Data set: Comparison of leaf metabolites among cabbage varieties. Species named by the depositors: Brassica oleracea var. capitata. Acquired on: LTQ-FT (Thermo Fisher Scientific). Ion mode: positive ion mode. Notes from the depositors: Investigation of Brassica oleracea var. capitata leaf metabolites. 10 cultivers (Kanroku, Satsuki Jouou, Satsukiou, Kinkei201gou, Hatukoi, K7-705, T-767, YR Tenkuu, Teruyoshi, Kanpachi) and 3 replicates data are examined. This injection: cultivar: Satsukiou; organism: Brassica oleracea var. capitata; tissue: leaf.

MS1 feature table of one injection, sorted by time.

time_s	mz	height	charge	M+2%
8	235.183	3.1e4	-	-
8	811.341	1.0e4	-	-
10	312.998	3.8e4	-	-
10	313.992	1.9e4	-	-
10	377.042	1.6e4	-	-
10	570.828	1.5e4	-	-
10	810.323	1.3e4	-	-
10	811.942	1.0e4	-	-
10	265.956	1.0e4	-	-
10	610.240	9.0e3	-	-
10	810.478	7.8e3	-	-
10	1102.557	7.8e3	-	-
10	1217.521	7.0e3	-	-
24	265.954	3.1e4	-	-
26	377.041	1.1e4	-	-
26	309.986	8.1e3	-	-
28	236.184	2.5e4	-	-
30	312.998	1.8e4	-	-
30	570.326	9.8e3	-	-
30	642.275	5.8e3	-	-
37	309.005	4.7e4	1	-
37	265.954	3.6e4	-	-
38	235.179	4.3e4	-	-
38	312.998	1.7e4	-	-
38	1102.617	8.2e3	-	-
38	818.898	6.3e3	-	-
48	1123.719	1.8e4	-	-
48	380.032	1.7e4	-	-
48	309.986	6.4e3	-	-
53	311.002	2.5e4	-	-
56	236.184	2.4e4	-	-
59	378.030	8.3e3	-	-
59	844.459	5.6e3	-	-
61	380.032	1.8e4	-	-
61	312.998	1.7e4	-	-
65	269.948	7.1e3	-	-
66	309.001	6.8e3	-	-
76	235.179	4.7e4	-	-
76	540.947	2.8e4	3	-
76	311.992	1.8e4	-	-
76	534.937	1.1e4	-	-
76	818.398	9.0e3	1	-
76	309.986	9.0e3	-	-
76	611.262	7.3e3	-	-
76	623.260	5.6e3	-	-
77	313.992	7.6e3	-	-
77	829.891	6.1e3	-	-
77	1217.467	6.0e3	-	-
79	312.999	7.2e3	-	-
82	1123.719	1.8e4	-	-
84	267.951	3.9e4	-	-
84	236.184	3.6e4	-	-
84	1120.731	1.0e4	-	-
90	1360.763	3.7e4	2	-
90	308.006	3.0e4	-	-
90	311.992	2.5e4	-	-
90	818.398	1.8e4	-	-
90	834.410	1.8e4	2	-
90	570.827	1.8e4	-	-
90	311.988	1.4e4	-	-
90	1080.891	1.3e4	-	-
90	822.412	1.1e4	-	-
90	1081.225	1.1e4	-	-
90	611.262	8.3e3	-	-
90	308.997	8.2e3	-	-
90	818.899	8.2e3	-	-
90	1233.549	7.8e3	-	-
90	308.977	7.1e3	-	-
90	1122.551	6.8e3	-	-
90	829.393	6.5e3	-	-
90	609.324	5.4e3	-	-
92	1114.554	3.4e4	2	-
92	380.032	2.7e4	1	14
92	641.271	2.5e4	1	-
92	612.289	2.2e4	-	-
92	1102.637	2.0e4	-	-
92	1080.555	1.6e4	-	-
92	1104.708	1.5e4	-	-
92	269.948	1.4e4	-	-
92	309.986	1.4e4	-	-
92	1116.058	1.4e4	-	-
92	1361.212	8.6e3	-	-
92	626.345	8.4e3	-	-
92	1102.774	8.3e3	-	-
92	306.980	8.1e3	-	-
92	1102.562	7.5e3	-	-
92	1126.046	6.2e3	2	-
92	1115.525	6.0e3	-	-
92	1118.649	5.7e3	-	-
96	1217.518	5.7e3	-	-
101	235.176	3.4e4	-	-
101	834.910	2.0e4	-	-
101	1101.617	1.9e4	1	26
101	310.995	1.0e4	-	-
101	641.289	9.0e3	-	-
101	1080.220	7.8e3	-	-
101	819.399	6.4e3	-	-
105	269.947	1.3e4	-	-
105	265.949	7.5e3	-	-
106	267.951	4.7e4	-	-
106	265.954	4.4e4	-	-
106	810.337	3.3e4	2	-
106	312.998	2.2e4	-	-
106	1123.717	1.5e4	-	-
106	313.992	1.1e4	-	-
106	657.266	1.1e4	-	-
106	610.240	9.9e3	-	-
106	829.390	9.2e3	-	-
106	818.398	8.5e3	-	-
106	811.460	8.2e3	-	-
106	608.275	6.8e3	-	-
106	611.300	5.6e3	-	-
108	311.002	5.0e4	-	-
108	378.025	7.1e3	-	-
112	236.184	2.8e4	-	-
112	609.228	5.6e3	-	-
114	540.612	2.1e4	-	-
114	377.041	8.7e3	-	-
132	267.951	3.7e4	-	-
132	380.032	1.9e4	-	-
132	312.998	1.6e4	-	-
132	818.898	1.3e4	-	-
132	265.949	6.5e3	-	-
132	267.945	5.7e3	-	-
132	1280.560	5.5e3	-	-
134	609.230	6.2e3	-	-
138	1362.265	2.2e4	-	-
138	810.339	1.6e4	2	-
138	307.989	1.1e4	-	-
138	313.991	7.3e3	-	-
140	309.991	4.9e4	1	13
140	811.401	4.1e4	-	-
140	540.612	3.1e4	3	-
140	1115.055	2.9e4	-	-
140	310.003	1.9e4	-	-
140	1101.632	1.7e4	-	-
140	811.439	1.6e4	-	-
140	834.409	1.6e4	-	-
140	657.266	1.4e4	-	-
140	1124.722	1.3e4	-	-
140	269.948	1.2e4	-	-
140	818.396	1.1e4	2	-
140	608.274	1.1e4	-	-
140	308.997	8.4e3	-	-
140	1123.047	7.4e3	-	-
140	642.274	6.4e3	-	-
140	607.238	6.4e3	-	-
140	223.434	6.0e3	-	-
147	235.183	2.2e4	-	-
147	1123.718	1.8e4	-	-
161	1101.617	1.1e4	-	-
161	267.949	6.2e3	-	-
161	312.000	6.1e3	-	-
167	265.954	4.0e4	-	-
167	540.613	2.4e4	3	-
167	810.842	1.6e4	-	-
167	377.041	1.2e4	-	-
167	811.902	1.2e4	2	-
167	811.877	7.1e3	-	-
179	267.951	4.5e4	-	-
179	609.269	4.4e4	-	-
179	236.184	3.9e4	-	-
179	540.612	2.3e4	3	-
179	834.408	1.4e4	-	-
179	818.397	1.2e4	2	-
179	269.948	9.7e3	-	-
179	1080.888	8.7e3	-	-
179	308.997	7.5e3	-	-
179	829.390	6.5e3	-	-
179	1233.552	5.9e3	-	-
179	309.986	5.9e3	-	-
179	1081.224	5.5e3	-	-
186	236.184	2.2e4	-	-
188	235.179	2.7e4	-	-
190	311.002	1.9e4	-	-
194	376.038	4.6e4	-	-
198	1123.718	1.8e4	-	-
200	378.035	4.6e4	-	-
200	309.004	3.2e4	-	-
200	312.998	1.1e4	-	-
200	822.411	5.6e3	-	-
212	380.032	1.4e4	-	-
213	377.042	9.8e3	-	-
215	265.954	2.8e4	1	-
215	310.002	2.3e4	1	30
215	380.035	1.6e4	-	-
215	540.948	1.0e4	-	-
215	309.986	5.7e3	-	-
222	311.001	5.0e4	-	-
222	309.004	4.1e4	-	-
222	540.613	2.0e4	-	-
222	312.997	1.6e4	-	-
222	307.989	8.3e3	-	-
222	819.918	5.7e3	-	-
222	811.342	5.6e3	-	-
229	311.992	1.4e4	-	-
229	1125.544	7.7e3	-	-
229	822.411	5.4e3	-	-
235	380.032	1.8e4	1	-
235	810.340	1.8e4	2	-
